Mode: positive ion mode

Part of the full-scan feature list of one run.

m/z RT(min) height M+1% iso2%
110.016 11.76 6.5e1 - -
100.507 11.76 4.8e1 - -
498.390 11.77 3.8e1 - -
616.437 11.78 4.2e1 - -
139.988 11.80 6.0e1 - -
186.958 11.82 6.9e1 - -
485.374 11.82 3.3e1 - -
366.310 11.83 5.0e1 - -
396.315 11.84 6.4e1 - -
528.389 11.85 1.1e2 - -
529.394 11.87 3.9e1 - -
440.342 11.90 1.2e2 - -
154.988 11.90 3.9e1 - -
335.268 11.92 6.8e1 - -
528.396 11.93 9.5e1 - -
401.274 11.95 3.3e1 - -
484.366 11.97 1.2e2 - -
141.961 11.97 5.9e1 - -
143.958 11.97 3.6e1 - -
186.959 11.99 7.5e1 - -
410.330 11.99 6.1e1 - -
154.986 12.02 3.4e1 - -
423.317 12.02 3.5e1 - -
396.316 12.03 6.3e1 - -
141.957 12.03 5.4e1 - -
467.343 12.03 3.5e1 - -
184.983 12.04 6.7e1 - -
182.981 12.04 3.3e1 - -
158.960 12.05 1.1e2 - -
379.293 12.06 5.2e1 - -
410.330 12.08 6.4e1 - -
454.358 12.09 7.0e1 - -
366.316 12.11 5.9e1 - -
423.318 12.11 3.8e1 - -
528.390 12.12 1.0e2 33 -
542.402 12.13 4.5e1 34 -
485.372 12.14 4.6e1 - -
335.270 12.15 6.5e1 - -
440.341 12.18 1.2e2 - -
401.271 12.19 3.5e1 - -
139.987 12.20 7.4e1 - -
141.957 12.20 4.7e1 - -
484.365 12.23 1.4e2 - -
366.314 12.23 6.8e1 26 -
143.957 12.24 4.4e1 - -
542.407 12.24 4.6e1 - -
410.332 12.25 6.3e1 - -
528.389 12.26 1.1e2 - -
143.962 12.26 4.2e1 - -
423.314 12.26 4.2e1 - -
572.413 12.27 8.5e1 33 -
379.297 12.27 5.6e1 - -
616.433 12.27 5.3e1 - -
366.306 12.27 5.2e1 - -
485.366 12.27 4.3e1 - -
498.384 12.28 5.7e1 - -
389.099 12.29 5.0e1 - -
529.389 12.29 3.7e1 - -
141.981 12.30 3.7e1 - -
143.958 12.30 3.3e1 - -
335.270 12.30 6.6e1 - -
454.353 12.32 6.5e1 - -
441.345 12.33 3.5e1 - -
396.319 12.35 7.0e1 - -
223.060 12.35 6.6e1 - -
379.289 12.35 5.6e1 - -
401.278 12.35 3.5e1 - -
281.044 12.35 3.5e1 - -
355.056 12.35 3.4e1 - -
410.335 12.36 7.2e1 - -
186.968 12.36 6.2e1 - -
423.322 12.36 4.4e1 - -
512.397 12.36 3.3e1 - -
297.075 12.40 1.2e2 - -
158.000 12.40 7.3e1 - -
372.090 12.40 4.1e1 - -
380.319 12.40 3.7e1 - -
355.062 12.41 3.3e1 - -
130.965 12.41 3.3e1 - -
498.379 12.42 4.7e1 - -
149.025 12.43 1.1e2 - -
298.081 12.43 3.5e1 - -
140.994 12.44 3.6e1 - -
371.091 12.45 8.4e1 - -
184.985 12.45 7.5e1 - -
113.963 12.45 5.0e1 - -
357.256 12.45 3.4e1 - -
149.952 12.46 3.3e1 - -
389.104 12.47 4.2e1 - -
140.993 12.47 3.5e1 - -
468.367 12.49 4.1e1 - -
279.153 12.49 3.9e1 - -
335.264 12.53 4.2e1 - -
139.987 12.55 7.2e1 - -
440.340 12.55 5.9e1 - -
389.101 12.55 3.4e1 - -
149.024 12.56 9.2e1 - -
143.958 12.57 4.6e1 - -
396.321 12.57 3.9e1 - -
556.417 12.60 5.4e1 - -
600.448 12.61 3.7e1 - -
149.954 12.63 3.2e1 - -
149.021 12.64 1.2e2 - -
186.952 12.64 3.4e1 - -
512.393 12.65 6.0e1 - -
600.439 12.67 4.8e1 - -
141.958 12.68 4.9e1 - -
498.383 12.68 3.4e1 41 -
396.327 12.72 4.7e1 - -
297.076 12.73 8.4e1 - -
600.451 12.73 4.2e1 - -
600.438 12.76 3.8e1 - -
182.968 12.77 6.2e1 - -
223.987 12.77 3.5e1 - -
372.090 12.77 3.4e1 - -
468.368 12.78 4.8e1 - -
223.060 12.79 5.3e1 - -
410.335 12.79 4.4e1 - -
279.153 12.79 4.0e1 - -
149.023 12.80 1.0e2 - -
556.419 12.80 5.0e1 29 -
572.418 12.80 3.7e1 - -
130.004 12.81 3.5e1 - -
572.407 12.84 3.9e1 - -
113.015 12.84 3.3e1 - -
149.950 12.87 3.5e1 - -
143.960 12.88 4.2e1 - -
113.962 12.88 3.5e1 - -
186.968 12.90 5.5e1 - -
424.344 12.90 4.6e1 - -
366.313 12.92 3.8e1 - -
182.962 12.95 6.8e1 - -
424.339 12.96 3.8e1 - -
396.325 12.97 4.1e1 - -
440.349 12.99 4.8e1 - -
542.404 12.99 3.3e1 - -
440.342 13.01 5.6e1 - -
468.370 13.01 5.0e1 - -
410.342 13.04 4.6e1 - -
498.382 13.04 3.9e1 - -
396.320 13.05 3.4e1 - -
512.389 13.06 4.9e1 - -
102.506 13.06 3.3e1 - -
528.386 13.07 5.1e1 35 -
112.515 13.09 4.4e1 - -
335.267 13.09 3.4e1 - -
130.007 13.10 3.5e1 - -
379.288 13.10 3.3e1 - -
556.421 13.12 3.8e1 - -
141.957 13.13 4.7e1 - -
410.335 13.13 4.6e1 - -
149.021 13.13 3.5e1 - -
572.417 13.14 3.6e1 - -
484.373 13.15 6.7e1 - -
498.380 13.17 3.3e1 - -
158.961 13.17 6.1e1 - -
468.371 13.17 4.1e1 - -
572.409 13.17 3.3e1 - -
141.983 13.18 4.9e1 - -
158.001 13.19 6.0e1 - -
396.328 13.21 4.6e1 - -
154.969 13.21 4.2e1 - -
149.952 13.21 3.6e1 - -
484.366 13.22 6.7e1 29 -
614.448 13.22 4.0e1 40 -
113.963 13.23 4.2e1 - -
165.983 13.24 3.3e1 - -
223.985 13.25 5.0e1 - -
424.344 13.25 4.4e1 - -
570.428 13.26 4.5e1 32 -
526.410 13.26 4.0e1 - -
556.418 13.26 3.6e1 - -
182.963 13.27 8.2e1 - -
498.373 13.28 3.5e1 - -
468.360 13.30 4.9e1 - -
512.386 13.30 3.6e1 - -
572.424 13.31 3.7e1 - -
528.393 13.32 5.2e1 41 -
182.963 13.34 7.7e1 - -
335.266 13.34 4.2e1 - -
484.365 13.36 6.2e1 - -
639.256 13.39 5.3e1 - -
570.439 13.39 4.8e1 - -
143.959 13.40 5.9e1 - -
454.357 13.42 4.7e1 - -
141.960 13.43 4.6e1 - -
614.452 13.43 4.4e1 - -
438.359 13.44 3.9e1 - -
528.385 13.45 5.6e1 - -
335.268 13.45 3.7e1 - -
141.955 13.45 3.3e1 - -
141.983 13.50 5.1e1 - -
396.328 13.50 4.1e1 - -
335.265 13.50 3.7e1 - -
572.412 13.50 3.4e1 - -
702.507 13.50 5.6e1 - -
639.258 13.52 5.1e1 - -
482.391 13.54 5.1e1 - -
498.373 13.54 3.4e1 - -
834.574 13.55 4.3e1 - -
113.964 13.55 3.4e1 - -
143.958 13.56 6.7e1 - -
396.335 13.56 4.4e1 - -
702.504 13.57 5.5e1 - -
165.984 13.58 3.3e1 - -
394.328 13.59 3.3e1 - -
498.385 13.60 3.8e1 - -
182.961 13.61 8.2e1 - -
639.253 13.61 4.9e1 - -
223.984 13.62 5.9e1 - -
149.953 13.62 3.8e1 - -
834.567 13.63 5.6e1 - -
556.424 13.63 4.3e1 - -
410.342 13.64 7.7e1 - -
422.361 13.64 3.4e1 - -
101.069 13.65 6.6e1 - -
142.990 13.65 3.8e1 - -
223.983 13.66 6.4e1 - -
243.878 13.66 3.3e1 - -
408.346 13.67 3.5e1 - -
528.391 13.68 5.8e1 51 -
440.345 13.69 6.6e1 - -
512.398 13.70 3.9e1 - -
878.591 13.70 3.5e1 - -
366.313 13.70 3.4e1 - -
498.377 13.74 3.5e1 - -
528.393 13.76 5.8e1 - -
408.349 13.76 4.4e1 - -
422.365 13.76 3.3e1 - -
614.459 13.77 8.2e1 48 -
186.974 13.77 6.9e1 - -
703.512 13.77 4.2e1 - -
452.392 13.77 3.7e1 - -
556.419 13.77 3.3e1 - -
440.339 13.80 6.5e1 - -
878.591 13.81 3.9e1 64 21
703.495 13.82 4.5e1 43 -
454.356 13.83 5.0e1 - -
182.962 13.83 9.7e1 - -
141.982 13.83 5.7e1 - -
158.001 13.83 4.7e1 - -
243.878 13.83 3.9e1 - -
335.270 13.83 3.5e1 - -
790.545 13.84 7.9e1 - -
223.987 13.84 6.6e1 23 -
834.572 13.84 6.0e1 - -
102.126 13.84 3.3e1 - -
526.408 13.85 8.2e1 - -
153.955 13.85 3.3e1 - -
672.486 13.85 3.3e1 - -
452.383 13.87 5.1e1 - -
154.969 13.87 3.4e1 - -
468.376 13.88 5.3e1 - -
366.314 13.88 5.0e1 - -
450.394 13.88 3.7e1 - -
513.423 13.88 3.5e1 - -
141.984 13.90 4.4e1 - -
790.554 13.91 9.1e1 - -
440.342 13.91 5.5e1 - -
374.091 13.92 3.7e1 - -
527.408 13.92 3.4e1 - -
165.985 13.93 4.0e1 - -
429.078 13.94 1.1e2 - -
355.061 13.94 4.7e1 - -
466.415 13.94 3.5e1 - -
439.389 13.94 3.4e1 - -
495.153 13.94 1.3e2 - -
465.112 13.94 1.3e2 35 -
149.041 13.94 1.1e2 15 -
484.367 13.94 7.0e1 - -
224.061 13.94 6.2e1 - -
512.400 13.94 4.7e1 - -
408.358 13.94 4.2e1 - -
429.073 13.95 1.3e2 - -
702.504 13.95 1.2e2 44 -
501.067 13.95 5.8e1 - -
394.331 13.95 5.2e1 - -
747.530 13.95 5.0e1 - -
396.325 13.95 4.5e1 - -
408.348 13.95 4.3e1 - -
260.020 13.95 4.2e1 - -
454.363 13.96 6.2e1 - -
480.135 13.96 3.9e1 - -
149.950 13.96 3.6e1 - -
702.507 13.97 1.2e2 42 -
436.379 13.97 4.3e1 - -
496.395 13.97 4.2e1 - -
281.044 13.98 1.2e2 26 -
438.375 13.98 7.7e1 - -
223.983 13.98 7.3e1 - -
422.356 13.98 3.8e1 - -
143.959 13.99 7.4e1 - -
512.393 13.99 5.2e1 - -
431.072 13.99 4.9e1 - -
542.408 13.99 3.6e1 - -
451.392 13.99 3.4e1 - -
558.029 13.99 3.3e1 - -
102.128 13.99 3.3e1 - -
167.053 13.99 8.7e1 - -
487.089 13.99 6.3e1 36 -
430.074 13.99 6.1e1 - -
618.942 13.99 4.3e1 50 -
225.060 13.99 3.6e1 - -
746.523 14.00 9.8e1 - -
186.976 14.00 7.1e1 - -
373.088 14.01 1.2e2 - -
298.075 14.01 1.2e2 - -
496.411 14.01 5.0e1 - -
374.086 14.01 3.7e1 - -
448.380 14.01 3.6e1 - -
449.101 14.01 3.6e1 - -
355.058 14.02 4.3e1 - -
519.037 14.02 3.8e1 - -
443.312 14.02 3.3e1 - -
466.117 14.03 4.2e1 - -
453.399 14.03 3.4e1 - -
439.379 14.04 4.1e1 - -
260.017 14.04 4.0e1 - -
597.453 14.04 3.8e1 - -
462.394 14.04 3.6e1 - -
486.090 14.05 6.7e1 - -
335.267 14.05 4.2e1 - -
516.014 14.05 3.4e1 - -
186.978 14.05 7.1e1 - -
410.341 14.05 6.7e1 - -
703.514 14.05 5.5e1 - -
366.307 14.05 3.9e1 - -
424.368 14.06 6.1e1 - -
355.063 14.06 5.0e1 - -
243.882 14.06 5.0e1 - -
528.398 14.07 7.2e1 - -
658.482 14.09 1.4e2 49 -
703.506 14.10 4.7e1 - -
529.399 14.10 3.3e1 - -
540.420 14.10 4.1e1 - -
527.413 14.10 4.0e1 - -
466.115 14.10 3.7e1 - -
628.471 14.10 3.3e1 - -
438.374 14.11 1.1e2 - -
662.198 14.11 4.8e1 - -
672.494 14.11 3.6e1 - -
465.380 14.12 4.4e1 - -
410.347 14.13 6.1e1 - -
142.991 14.13 3.4e1 - -
486.096 14.14 6.9e1 - -
424.358 14.14 6.8e1 - -
225.056 14.14 3.8e1 - -
462.395 14.14 3.7e1 - -
284.904 14.14 3.4e1 - -
716.520 14.15 4.2e1 37 -
614.463 14.16 1.3e2 49 -
355.059 14.16 4.6e1 - -
526.411 14.16 1.3e2 - -
556.425 14.16 3.6e1 - -
149.039 14.17 1.1e2 17 -
299.071 14.17 7.6e1 - -
453.405 14.17 4.1e1 - -
571.441 14.18 6.3e1 - -
480.144 14.18 4.2e1 - -
431.073 14.18 4.1e1 - -
703.518 14.19 5.1e1 - -
356.374 14.19 4.4e1 - -
746.531 14.20 8.6e1 - -
145.956 14.20 3.7e1 - -
421.344 14.20 3.6e1 - -
408.350 14.21 6.5e1 - -
584.446 14.21 3.8e1 - -
483.385 14.21 4.8e1 - -
149.023 14.22 4.1e1 - -
540.428 14.23 4.8e1 - -
538.499 14.23 3.3e1 - -
394.340 14.24 3.3e1 - -
366.311 14.25 5.1e1 - -
443.319 14.25 4.1e1 - -
492.434 14.25 3.9e1 - -
661.199 14.26 8.9e1 - -
145.953 14.26 4.5e1 - -
142.989 14.26 3.6e1 - -
498.390 14.27 4.6e1 - -
426.388 14.27 4.1e1 - -
614.462 14.28 1.1e2 - -
452.393 14.28 1.1e2 - -
496.413 14.28 7.6e1 - -
422.350 14.28 4.5e1 - -
410.347 14.29 5.9e1 - -
703.514 14.29 4.6e1 - -
536.495 14.29 3.5e1 - -
335.271 14.30 4.5e1 - -
243.879 14.31 5.7e1 - -
478.418 14.31 5.1e1 - -
158.961 14.31 3.7e1 - -
464.411 14.32 6.1e1 - -
512.395 14.32 4.7e1 51 -
453.397 14.32 4.6e1 - -
396.329 14.32 4.4e1 - -
439.384 14.32 3.9e1 - -
487.349 14.32 3.9e1 - -
380.314 14.32 3.7e1 - -
534.474 14.32 3.3e1 - -
482.389 14.33 1.0e2 - -
